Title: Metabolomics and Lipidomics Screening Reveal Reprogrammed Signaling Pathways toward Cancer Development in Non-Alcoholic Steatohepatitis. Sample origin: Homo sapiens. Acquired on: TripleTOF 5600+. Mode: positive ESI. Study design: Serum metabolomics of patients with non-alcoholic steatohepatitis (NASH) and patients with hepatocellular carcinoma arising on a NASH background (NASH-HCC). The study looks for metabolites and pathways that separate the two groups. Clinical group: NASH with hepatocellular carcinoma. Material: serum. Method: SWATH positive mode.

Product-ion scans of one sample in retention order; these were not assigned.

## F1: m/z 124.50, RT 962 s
'118.087' '100' / '58.066' '61' / '59.049' '36' / '65.039' '22' / '72.082' '22'
'59.073' '17' / '119.087' '12' / '73.066' '12' / '121.031' '11' / '80.054' '10'
'115.058' '10' / '108.083' '10' / '70.065' '9' / '91.052' '9' / '114.093' '8'
'93.035' '8' / '122.096' '8' / '109.011' '7' / '79.057' '7' / '77.039' '6'
'66.040' '6' / '120.040' '6' / '57.069' '6' / '93.061' '6' / '95.088' '5'
'83.084' '5' / '78.039' '4' / '55.055' '4' / '100.075' '4' / '74.059' '4'
'86.057' '4' / '84.960' '4' / '73.036' '3' / '56.051' '3' / '81.073' '3'
'102.057' '3'

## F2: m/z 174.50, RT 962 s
'158.153' '100' / '149.024' '95' / '135.043' '41' / '162.115' '29' / '105.070' '24'
'91.054' '24' / '150.028' '22' / '133.062' '20' / '168.083' '20' / '152.141' '20'
'171.147' '19' / '170.101' '19' / '163.041' '18' / '95.085' '18' / '107.053' '17'
'136.049' '16' / '135.113' '15' / '135.086' '15' / '93.068' '15' / '65.039' '15'
'121.026' '15' / '121.098' '14' / '146.076' '14' / '103.054' '13' / '117.060' '13'
'119.066' '13' / '157.087' '12' / '81.069' '12' / '155.104' '12' / '73.064' '12'
'59.048' '12' / '144.083' '12' / '118.077' '12' / '102.092' '11' / '159.062' '11'
'84.959' '11'

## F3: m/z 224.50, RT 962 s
'205.157' '100' / '149.022' '77' / '135.079' '73' / '155.142' '69' / '195.100' '49'
'209.112' '42' / '137.132' '42' / '95.084' '39' / '81.069' '30' / '219.175' '28'
'145.100' '26' / '220.180' '26' / '165.054' '26' / '177.127' '22' / '93.069' '22'
'91.053' '21' / '159.065' '21' / '217.113' '20' / '129.070' '19' / '69.069' '19'
'73.063' '18' / '133.095' '18' / '175.150' '17' / '206.165' '16' / '163.149' '16'
'151.110' '15' / '161.100' '15' / '55.053' '15' / '215.162' '15' / '214.252' '15'
'79.053' '14' / '119.086' '14' / '214.087' '14' / '123.079' '13' / '135.041' '12'
'128.055' '12'

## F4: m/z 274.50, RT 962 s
'149.023' '100' / '135.080' '23' / '195.101' '16' / '209.118' '15' / '251.164' '14'
'256.299' '12' / '150.026' '9' / '205.085' '6' / '57.071' '4' / '121.026' '4'
'261.221' '4' / '263.135' '4' / '201.046' '4' / '165.127' '4' / '179.072' '3'
'270.280' '3' / '239.168' '3' / '136.083' '3' / '119.085' '3' / '221.116' '3'
'106.085' '3' / '210.121' '3' / '251.136' '3' / '95.085' '3' / '67.054' '3'
'191.143' '2' / '227.201' '2' / '189.087' '2' / '131.083' '2' / '93.070' '2'
'88.076' '2'

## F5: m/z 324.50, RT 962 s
'279.234' '100' / '302.307' '72' / '320.296' '51' / '169.049' '45' / '314.342' '35'
'280.236' '27' / '312.329' '23' / '243.122' '22' / '297.242' '22' / '310.231' '20'
'307.251' '16' / '277.218' '15' / '303.312' '15' / '321.300' '15' / '311.214' '14'
'307.127' '14' / '284.299' '12' / '291.204' '11' / '301.148' '11' / '295.229' '11'
'135.116' '11' / '257.184' '10' / '141.055' '10' / '81.070' '10' / '313.330' '10'
'171.102' '9' / '261.221' '9' / '95.088' '9' / '185.116' '8' / '315.261' '8'
'293.216' '8' / '292.216' '8' / '112.895' '8' / '317.107' '7' / '292.101' '7'
'181.116' '7'

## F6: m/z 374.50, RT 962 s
'353.210' '100' / '370.295' '41' / '354.213' '29' / '351.192' '28' / '149.022' '25'
'355.153' '24' / '119.047' '22' / '371.298' '16' / '365.281' '15' / '355.073' '15'
'267.120' '14' / '355.216' '14' / '367.186' '11' / '362.330' '10' / '372.240' '10'
'369.203' '10' / '85.027' '9' / '371.101' '9' / '372.323' '9' / '358.293' '9'
'355.267' '9' / '357.153' '8' / '367.256' '8' / '135.110' '8' / '352.206' '8'
'371.231' '8' / '327.232' '7' / '361.198' '7' / '356.268' '7' / '341.098' '7'
'266.997' '7' / '366.279' '6' / '361.235' '6' / '359.162' '6' / '276.231' '6'
'356.155' '6'

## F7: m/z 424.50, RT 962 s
'409.158' '100' / '414.303' '62' / '415.214' '48' / '119.085' '48' / '267.123' '45'
'119.049' '41' / '409.285' '34' / '417.205' '30' / '407.215' '26' / '413.278' '24'
'407.288' '24' / '387.182' '24' / '419.224' '23' / '371.248' '23' / '411.324' '23'
'405.259' '22' / '411.222' '20' / '135.082' '18' / '149.023' '18' / '185.121' '17'
'112.896' '16' / '397.254' '16' / '416.203' '16' / '405.195' '16' / '355.270' '16'
'420.237' '15' / '389.264' '15' / '410.160' '14' / '410.302' '14' / '415.298' '14'
'412.224' '14' / '165.089' '14' / '259.178' '14' / '408.289' '13'

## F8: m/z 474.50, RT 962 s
'464.282' '100' / '465.284' '40' / '184.072' '25' / '466.284' '15' / '453.164' '14'
'339.266' '10' / '461.230' '8' / '463.247' '8' / '341.016' '7' / '208.062' '6'
'445.120' '6' / '126.021' '6' / '467.282' '5' / '201.163' '5' / '429.085' '5'
'321.257' '5' / '454.329' '5' / '127.074' '4' / '446.119' '4' / '340.269' '4'
'454.169' '4' / '455.307' '4' / '469.270' '3' / '175.149' '3' / '440.331' '3'
'458.261' '3' / '133.098' '3' / '343.017' '3' / '459.177' '3' / '342.014' '3'
'430.084' '3' / '221.085' '3' / '455.165' '3' / '459.309' '3' / '215.179' '3'

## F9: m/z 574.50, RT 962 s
'464.282' '100' / '465.288' '42' / '482.292' '23' / '500.305' '14' / '466.286' '13'
'517.331' '13' / '560.201' '8' / '556.279' '7' / '542.190' '7' / '483.297' '7'
'499.318' '6' / '483.118' '6' / '518.331' '5' / '339.269' '5' / '557.282' '5'
'501.310' '5' / '563.321' '4' / '558.204' '4' / '561.313' '4' / '564.312' '4'
'543.194' '3' / '561.208' '3' / '528.172' '3' / '521.205' '3' / '321.259' '3'
'467.283' '3' / '565.310' '2' / '559.304' '2' / '208.063' '2' / '553.118' '2'
'560.282' '2' / '126.021' '2' / '484.293' '2'

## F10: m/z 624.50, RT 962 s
'520.250' '100' / '616.171' '86' / '618.219' '47' / '538.265' '46' / '610.187' '37'
'464.284' '36' / '502.240' '35' / '504.273' '31' / '617.174' '31' / '521.255' '30'
'355.068' '27' / '601.309' '25' / '522.253' '22' / '619.215' '21' / '612.185' '20'
'465.286' '19' / '484.127' '18' / '597.282' '18' / '611.188' '18' / '620.214' '18'
'602.269' '17' / '486.267' '17' / '399.325' '15' / '584.145' '14' / '617.371' '14'
'482.297' '13' / '603.308' '13' / '356.072' '11' / '466.284' '11' / '539.266' '11'
'540.258' '10' / '618.358' '10' / '337.236' '9' / '542.232' '9' / '221.083' '9'
'607.374' '8'

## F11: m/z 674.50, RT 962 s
'558.205' '100' / '661.382' '45' / '542.227' '42' / '427.354' '41' / '576.215' '38'
'559.204' '33' / '560.201' '32' / '329.148' '26' / '618.208' '23' / '662.174' '22'
'465.305' '22' / '656.428' '22' / '662.392' '19' / '659.256' '17' / '657.372' '16'
'660.256' '14' / '668.416' '14' / '650.369' '13' / '656.173' '13' / '654.378' '13'
'429.089' '13' / '651.304' '13' / '660.446' '12' / '425.338' '12' / '577.205' '12'
'428.359' '12' / '651.411' '11' / '466.308' '11' / '658.220' '11' / '337.230' '11'
'643.234' '11' / '425.129' '11' / '353.212' '11'

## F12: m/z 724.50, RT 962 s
'705.418' '100' / '425.134' '62' / '708.396' '46' / '717.205' '43' / '707.417' '43'
'716.357' '42' / '701.391' '42' / '720.378' '37' / '709.414' '36' / '713.301' '36'
'700.137' '34' / '704.478' '33' / '706.395' '33' / '409.163' '32' / '710.358' '32'
'184.071' '29' / '715.324' '29' / '703.341' '29' / '711.379' '27' / '701.245' '25'
'700.416' '22' / '701.550' '22' / '722.372' '22' / '630.232' '21' / '721.207' '21'
'717.349' '21' / '711.482' '21' / '706.463' '21' / '715.241' '20' / '718.181' '19'
'719.226' '19' / '707.306' '19' / '721.378' '18' / '702.571' '18' / '407.330' '17'

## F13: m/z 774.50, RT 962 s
'772.537' '100' / '758.220' '77' / '760.224' '66' / '754.083' '60' / '759.229' '53'
'768.065' '52' / '765.402' '51' / '752.077' '51' / '750.463' '46' / '694.122' '46'
'752.442' '42' / '769.422' '39' / '771.419' '38' / '770.529' '37' / '184.074' '37'
'769.547' '36' / '768.501' '35' / '678.152' '33' / '770.347' '31' / '761.212' '31'
'409.159' '30' / '757.327' '29' / '770.047' '28' / '751.474' '28' / '770.418' '27'
'755.348' '25' / '769.058' '25' / '762.225' '25' / '759.372' '24' / '762.391' '24'
'756.235' '24' / '754.477' '24' / '395.181' '24'

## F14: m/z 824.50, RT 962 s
'816.552' '100' / '806.571' '77' / '812.511' '73' / '813.461' '64' / '425.139' '61'
'694.142' '59' / '820.528' '49' / '807.594' '47' / '808.518' '47' / '695.146' '40'
'810.779' '39' / '809.384' '38' / '805.430' '36' / '801.382' '36' / '821.393' '35'
'821.547' '34' / '809.487' '34' / '697.131' '33' / '816.471' '30' / '805.311' '30'
'580.279' '29' / '807.407' '29' / '678.146' '29' / '804.096' '28' / '680.157' '27'
'819.258' '26' / '817.567' '26' / '184.074' '25' / '804.488' '25'

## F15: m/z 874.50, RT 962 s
'863.513' '100' / '856.520' '88' / '864.769' '75' / '853.402' '71' / '860.413' '69'
'869.117' '58' / '862.561' '51' / '858.591' '51' / '860.601' '49' / '865.364' '49'
'860.565' '49' / '851.476' '48' / '861.569' '46' / '854.513' '46' / '854.409' '44'
'866.679' '42' / '577.509' '42' / '860.272' '42' / '865.498' '42' / '694.111' '42'
'854.125' '41' / '845.628' '41' / '869.542' '40' / '870.463' '40' / '862.475' '40'
'696.135' '38' / '857.485' '37' / '863.406' '37' / '867.937' '37' / '865.579' '37'
'850.455' '37'

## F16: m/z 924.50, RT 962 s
'902.443' '100' / '694.112' '91' / '908.431' '88' / '918.918' '86' / '909.516' '86'
'915.948' '84' / '915.519' '79' / '904.646' '78' / '912.481' '76' / '907.421' '71'
'907.612' '70' / '917.939' '66' / '917.045' '66' / '909.219' '66' / '914.883' '63'
'556.273' '63' / '919.926' '61' / '905.457' '61' / '849.945' '59' / '798.414' '57'
'921.516' '56' / '921.386' '56' / '914.485' '55' / '920.472' '53' / '913.009' '53'
'901.918' '53' / '910.467' '53' / '916.526' '51' / '904.381' '50' / '906.532' '50'
'120.079' '50' / '870.547' '49' / '917.569' '48' / '909.394' '48' / '915.407' '46'
'911.574' '46'

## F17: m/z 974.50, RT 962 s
'959.882' '100' / '694.117' '74' / '970.368' '72' / '969.556' '68' / '843.977' '65'
'954.481' '62' / '961.496' '60' / '580.271' '58' / '955.457' '52' / '971.944' '51'
'968.664' '49' / '966.958' '49' / '964.499' '47' / '968.537' '44' / '970.605' '42'
'967.548' '42' / '963.487' '41' / '678.157' '41' / '696.117' '40' / '961.717' '40'
'953.906' '39' / '558.210' '39' / '966.522' '38' / '972.179' '38' / '288.157' '36'
'970.538' '36' / '556.262' '36' / '398.180' '35' / '972.609' '34' / '957.230' '34'
'963.912' '34'

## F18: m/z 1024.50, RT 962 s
'1017.890' '100' / '1003.605' '82' / '1013.405' '77' / '1007.560' '69' / '1002.616' '69'
'1015.437' '68' / '1009.517' '67' / '1000.607' '64' / '1001.366' '64' / '1004.996' '64'
'694.118' '64' / '1006.598' '62' / '1015.342' '60' / '1009.385' '57' / '1006.899' '57'
'1008.930' '55' / '1009.742' '54' / '1001.514' '54' / '416.223' '53' / '1018.545' '53'
'1013.531' '52' / '1009.577' '52' / '1006.206' '52' / '1022.384' '50' / '1020.307' '50'
'1018.305' '50' / '1004.526' '50' / '1010.068' '50' / '1003.968' '49' / '1016.545' '47'
'1020.660' '47'

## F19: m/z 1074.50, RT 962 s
'1068.387' '100' / '1070.600' '98' / '999.629' '92' / '694.122' '86' / '1061.246' '82'
'1065.682' '77' / '1060.544' '77' / '580.290' '74' / '616.201' '74' / '1065.415' '71'
'1059.567' '71' / '1064.882' '70' / '1000.577' '69' / '1070.466' '68' / '1056.354' '68'
'1058.667' '68' / '1067.357' '65' / '1064.290' '65' / '1062.417' '65' / '1053.556' '64'
'1067.782' '62' / '1062.601' '62' / '1051.584' '61' / '416.213' '59' / '1069.495' '59'
'1056.596' '59' / '1072.480' '56' / '1067.189' '56' / '1045.547' '56' / '518.327' '54'

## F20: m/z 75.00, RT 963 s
'59.049' '100' / '69.045' '16' / '72.079' '14' / '53.000' '13' / '61.029' '12'
'60.079' '12' / '70.063' '9' / '53.039' '9' / '55.053' '7' / '67.056' '6'
'65.036' '5' / '73.061' '4' / '56.048' '4' / '60.046' '3'

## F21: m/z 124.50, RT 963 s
'118.085' '100' / '58.064' '69' / '59.049' '33' / '122.093' '24' / '72.080' '23'
'59.072' '22' / '65.038' '20' / '77.038' '20' / '121.027' '17' / '73.064' '17'
'93.057' '13' / '121.088' '12' / '120.081' '10' / '79.054' '10' / '108.077' '9'
'119.090' '9' / '55.053' '8' / '91.053' '8' / '81.046' '7' / '70.063' '7'
'106.064' '6' / '53.038' '5' / '114.092' '5' / '107.076' '5' / '86.095' '4'
'110.058' '4' / '81.071' '4' / '121.062' '4' / '67.054' '4' / '56.049' '4'
'61.028' '4' / '102.092' '4' / '55.017' '3' / '95.081' '3' / '114.064' '3'
'112.893' '3'

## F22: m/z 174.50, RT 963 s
'158.155' '100' / '149.021' '69' / '162.119' '41' / '135.043' '39' / '165.078' '34'
'135.095' '33' / '107.047' '33' / '105.070' '25' / '136.043' '24' / '77.039' '23'
'133.066' '20' / '143.077' '20' / '163.036' '19' / '102.091' '19' / '151.109' '19'
'158.094' '19' / '67.053' '18' / '163.121' '17' / '69.070' '17' / '121.099' '17'
'131.073' '16' / '155.105' '16' / '73.066' '15' / '93.069' '15' / '57.071' '15'
'112.896' '15' / '172.172' '15' / '79.052' '15' / '129.068' '13' / '137.056' '13'
'159.075' '12' / '117.062' '12' / '141.071' '12' / '55.054' '12' / '133.102' '12'
'142.995' '12'

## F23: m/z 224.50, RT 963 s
'155.142' '100' / '205.158' '96' / '149.023' '91' / '135.080' '76' / '137.132' '68'
'95.085' '61' / '209.118' '47' / '165.055' '37' / '81.068' '37' / '159.067' '33'
'177.128' '31' / '217.105' '30' / '91.055' '28' / '220.181' '28' / '129.070' '25'
'222.111' '24' / '67.055' '24' / '195.100' '23' / '145.101' '23' / '77.038' '23'
'93.068' '23' / '158.027' '23' / '55.054' '21' / '215.168' '20' / '69.069' '20'
'193.156' '20' / '161.132' '19' / '175.147' '18' / '207.159' '17' / '73.063' '17'
'181.097' '17' / '57.070' '17' / '147.118' '17' / '167.108' '17' / '127.059' '16'
'204.123' '16'

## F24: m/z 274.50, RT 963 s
'149.023' '100' / '135.081' '26' / '209.118' '20' / '251.163' '18' / '195.101' '15'
'150.027' '15' / '256.298' '10' / '205.084' '8' / '121.030' '4' / '270.279' '4'
'179.068' '4' / '106.085' '4' / '191.141' '4' / '227.202' '4' / '201.045' '4'
'221.113' '4' / '177.131' '4' / '57.070' '4' / '257.301' '3' / '119.049' '3'
'165.129' '3' / '135.046' '3' / '261.219' '3' / '133.098' '3' / '95.086' '3'
'239.161' '3' / '67.055' '2' / '235.159' '2' / '252.162' '2' / '189.098' '2'
'255.172' '2' / '196.104' '2' / '207.102' '2' / '210.116' '2' / '93.070' '2'
'136.084' '2'

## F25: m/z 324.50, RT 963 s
'279.233' '100' / '169.049' '74' / '302.303' '72' / '320.292' '54' / '243.122' '38'
'312.326' '34' / '297.240' '32' / '314.341' '27' / '280.237' '25' / '141.054' '22'
'261.219' '20' / '277.215' '19' / '298.243' '17' / '307.248' '17' / '307.141' '16'
'321.300' '15' / '303.312' '14' / '310.239' '14' / '171.105' '14' / '187.058' '14'
'284.295' '13' / '313.328' '11' / '112.895' '11' / '295.227' '10' / '293.206' '10'
'191.178' '10' / '181.123' '10' / '313.224' '9' / '317.191' '9' / '199.162' '9'
'311.222' '9' / '135.117' '9' / '95.085' '9' / '319.221' '9' / '321.131' '9'
'314.253' '8'

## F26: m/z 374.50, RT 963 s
'353.209' '100' / '370.293' '46' / '355.151' '36' / '119.049' '26' / '149.024' '23'
'351.196' '22' / '354.209' '21' / '367.221' '20' / '365.184' '16' / '365.286' '15'
'371.299' '14' / '372.306' '13' / '267.122' '12' / '358.293' '12' / '357.162' '11'
'85.028' '11' / '355.217' '10' / '345.243' '10' / '337.236' '10' / '311.219' '9'
'352.316' '8' / '341.103' '8' / '362.329' '8' / '363.251' '8' / '309.187' '8'
'167.032' '8' / '372.242' '7' / '355.273' '7' / '369.354' '7' / '262.216' '7'
'352.204' '7' / '287.200' '7' / '356.153' '7' / '369.218' '7' / '366.289' '6'
'135.109' '6'

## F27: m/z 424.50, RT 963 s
'267.123' '100' / '409.163' '85' / '119.050' '68' / '119.086' '47' / '414.307' '44'
'415.212' '43' / '403.234' '40' / '409.285' '39' / '405.185' '37' / '387.187' '37'
'413.264' '35' / '407.277' '33' / '355.260' '31' / '410.170' '31' / '419.222' '30'
'149.024' '30' / '411.204' '29' / '411.308' '27' / '410.316' '27' / '387.273' '26'
'370.239' '26' / '417.205' '24' / '415.262' '24' / '405.267' '24' / '171.137' '23'
'369.250' '22' / '407.209' '21' / '420.245' '21' / '165.093' '21' / '421.241' '20'
'416.299' '20' / '417.266' '20' / '112.896' '20' / '400.338' '20' / '243.157' '20'
'343.256' '19'

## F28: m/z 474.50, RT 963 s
'464.286' '100' / '465.290' '49' / '184.076' '27' / '453.168' '16' / '466.285' '15'
'339.268' '11' / '445.120' '10' / '341.019' '10' / '467.280' '9' / '461.234' '9'
'463.248' '8' / '126.023' '6' / '208.066' '5' / '201.163' '5' / '454.331' '5'
'455.176' '5' / '471.247' '5' / '459.297' '5' / '452.267' '5' / '443.315' '5'
'127.076' '4' / '321.261' '4' / '429.089' '4' / '451.259' '4' / '295.105' '4'
'446.126' '4' / '462.328' '4' / '429.303' '4' / '468.299' '4' / '447.123' '3'
'471.286' '3' / '455.340' '3' / '215.177' '3' / '147.068' '3' / '369.123' '3'
'457.263' '3'

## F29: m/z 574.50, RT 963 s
'464.284' '100' / '465.288' '39' / '482.295' '25' / '500.308' '16' / '466.286' '14'
'517.334' '13' / '560.207' '12' / '483.297' '8' / '542.192' '7' / '556.279' '7'
'499.323' '6' / '518.332' '6' / '339.271' '6' / '501.310' '6' / '483.123' '6'
'561.206' '5' / '528.181' '4' / '563.334' '4' / '564.321' '4' / '558.208' '4'
'485.155' '3' / '557.284' '3' / '484.297' '3' / '543.195' '3' / '561.313' '3'
'553.124' '3' / '337.276' '2' / '321.261' '2' / '126.023' '2' / '208.064' '2'
'467.285' '2' / '555.132' '2'

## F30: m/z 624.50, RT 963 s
'520.245' '100' / '616.166' '97' / '538.256' '53' / '597.283' '51' / '618.207' '49'
'610.182' '48' / '617.165' '42' / '504.266' '40' / '502.237' '35' / '521.249' '32'
'355.067' '30' / '611.182' '27' / '522.244' '26' / '601.302' '26' / '619.202' '24'
'598.285' '20' / '464.279' '20' / '584.142' '20' / '539.264' '20' / '602.265' '18'
'617.358' '17' / '612.183' '17' / '486.267' '17' / '484.119' '16' / '399.323' '14'
'603.316' '13' / '613.178' '12' / '620.211' '12' / '505.276' '11' / '607.352' '10'
'361.272' '10' / '601.188' '10' / '542.231' '10' / '599.278' '9' / '540.254' '9'
'615.333' '9'

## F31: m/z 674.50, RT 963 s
'558.202' '100' / '618.221' '61' / '427.354' '59' / '542.229' '57' / '661.384' '55'
'520.250' '51' / '576.210' '50' / '656.432' '40' / '560.213' '38' / '465.299' '33'
'538.259' '32' / '521.253' '28' / '559.206' '27' / '656.178' '25' / '543.243' '24'
'619.228' '24' / '669.262' '22' / '662.187' '22' / '337.236' '22' / '429.086' '22'
'577.218' '21' / '522.247' '21' / '329.150' '21' / '660.458' '21' / '544.241' '20'
'620.214' '20' / '659.330' '18' / '578.216' '18' / '663.392' '18' / '662.384' '17'
'355.150' '17' / '651.387' '16' / '502.229' '15' / '657.445' '15' / '671.421' '14'
'443.352' '14'

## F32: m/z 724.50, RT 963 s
'705.426' '100' / '701.393' '70' / '706.421' '70' / '717.219' '66' / '425.139' '52'
'409.160' '44' / '709.445' '39' / '705.252' '37' / '715.330' '36' / '527.150' '35'
'715.242' '34' / '184.076' '33' / '713.298' '33' / '707.428' '32' / '710.375' '32'
'722.450' '32' / '721.347' '32' / '703.375' '31' / '714.308' '30' / '718.246' '29'
'708.387' '25' / '718.351' '25' / '704.494' '25' / '716.364' '23' / '426.133' '22'

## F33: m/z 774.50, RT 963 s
'772.541' '100' / '768.065' '83' / '758.235' '83' / '750.460' '67' / '752.084' '60'
'694.124' '58' / '760.225' '58' / '678.156' '57' / '770.446' '54' / '769.445' '53'
'756.568' '52' / '763.415' '48' / '752.304' '48' / '759.252' '45' / '758.356' '44'
'757.553' '44' / '184.076' '43' / '768.334' '43' / '751.448' '42' / '756.101' '41'
'766.385' '39' / '409.167' '37' / '753.421' '37' / '769.364' '36' / '754.446' '36'
'761.370' '36' / '716.128' '35' / '762.394' '34' / '679.157' '32'

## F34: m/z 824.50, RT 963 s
'806.574' '100' / '816.563' '80' / '694.139' '71' / '819.514' '60' / '425.133' '56'
'814.536' '51' / '803.521' '45' / '815.569' '42' / '813.453' '41' / '817.561' '41'
'809.222' '40' / '695.126' '40' / '816.438' '38' / '813.326' '38' / '820.514' '36'
'805.372' '36' / '811.237' '36' / '807.577' '35' / '815.693' '35' / '819.145' '34'
'809.400' '33' / '817.443' '33' / '818.444' '32' / '814.403' '32' / '812.053' '32'
'804.567' '32' / '558.212' '30' / '822.479' '29' / '542.237' '28' / '678.155' '28'

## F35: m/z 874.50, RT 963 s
'851.459' '100' / '861.605' '85' / '860.587' '77' / '868.938' '75' / '872.552' '71'
'863.388' '69' / '870.545' '65' / '862.574' '61' / '869.714' '59' / '856.563' '55'
'852.412' '55' / '854.282' '55' / '861.438' '51' / '859.354' '51' / '864.485' '49'
'855.448' '49' / '855.033' '47' / '860.459' '45' / '871.936' '43' / '857.504' '43'
'864.798' '43' / '851.327' '43' / '644.431' '41' / '854.455' '39' / '869.999' '38'
'869.488' '38'

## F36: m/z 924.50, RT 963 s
'907.428' '100' / '908.470' '81' / '907.258' '54' / '598.283' '52' / '921.545' '51'
'909.544' '51' / '416.211' '49' / '600.201' '44' / '694.128' '44' / '597.286' '44'
'908.235' '41' / '904.533' '41' / '901.566' '39' / '921.348' '38' / '913.341' '38'
'768.060' '38' / '908.403' '38' / '905.640' '38' / '912.499' '37' / '616.170' '37'
'906.835' '37' / '903.810' '37' / '920.455' '34' / '919.682' '34' / '909.475' '34'
'903.951' '34' / '911.945' '34' / '909.942' '34' / '901.378' '34' / '678.151' '32'
'520.237' '31' / '680.140' '31' / '917.883' '30' / '913.015' '30'

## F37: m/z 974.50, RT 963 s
'957.912' '100' / '965.437' '96' / '967.506' '96' / '971.598' '91' / '416.215' '91'
'965.535' '84' / '951.913' '81' / '966.533' '75' / '952.510' '72' / '965.306' '68'
'959.922' '68' / '958.864' '68' / '678.159' '67' / '955.487' '66' / '951.441' '66'
'969.293' '64' / '964.585' '63' / '464.288' '63' / '959.072' '57' / '953.904' '57'
'960.177' '55' / '482.296' '55' / '684.313' '53' / '565.263' '52' / '826.029' '50'
'968.501' '50' / '957.297' '50' / '970.035' '48' / '972.054' '48' / '954.379' '48'

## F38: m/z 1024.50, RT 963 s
'616.180' '100' / '1005.314' '88' / '1007.466' '80' / '1002.566' '75' / '1013.594' '73'
'1011.819' '71' / '1009.527' '71' / '416.214' '65' / '1008.370' '65' / '1015.039' '63'
'1003.541' '62' / '464.283' '60' / '580.277' '59' / '1008.626' '57' / '1007.961' '55'
'1002.263' '54' / '1017.701' '52' / '518.316' '52' / '1019.524' '52' / '1006.989' '52'
'1010.583' '52' / '1019.633' '50' / '558.198' '49' / '694.134' '47' / '1017.517' '47'
'1019.848' '47' / '1021.462' '47' / '1001.283' '46' / '958.953' '45' / '696.122' '43'
'1022.594' '42' / '1019.121' '42' / '1006.527' '41' / '996.519' '41' / '398.210' '41'
'678.150' '41'

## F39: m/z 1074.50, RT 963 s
'1061.930' '100' / '1067.506' '92' / '416.213' '79' / '1066.505' '78' / '1058.479' '78'
'1064.988' '76' / '1057.224' '70' / '1061.570' '67' / '1055.498' '67' / '1059.368' '67'
'1059.607' '67' / '558.206' '65' / '1067.781' '62' / '1072.473' '59' / '1063.609' '59'
'694.130' '59' / '1060.508' '59' / '1067.037' '56' / '1070.921' '56' / '464.283' '56'
'1054.694' '55' / '1045.359' '55' / '1072.333' '50' / '1057.677' '50' / '1056.603' '50'
'1053.924' '50' / '1030.200' '49' / '556.281' '48' / '695.123' '48' / '598.160' '46'
'1064.002' '44' / '288.157' '44'

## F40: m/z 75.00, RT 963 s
'59.048' '100' / '69.042' '24' / '53.001' '12' / '60.080' '10' / '61.029' '9'
'58.064' '6' / '70.064' '5' / '51.021' '5' / '67.052' '4' / '60.048' '4'
'56.049' '3' / '73.064' '3' / '72.079' '3' / '61.046' '3' / '52.019' '2'
'50.014' '2' / '65.040' '2'
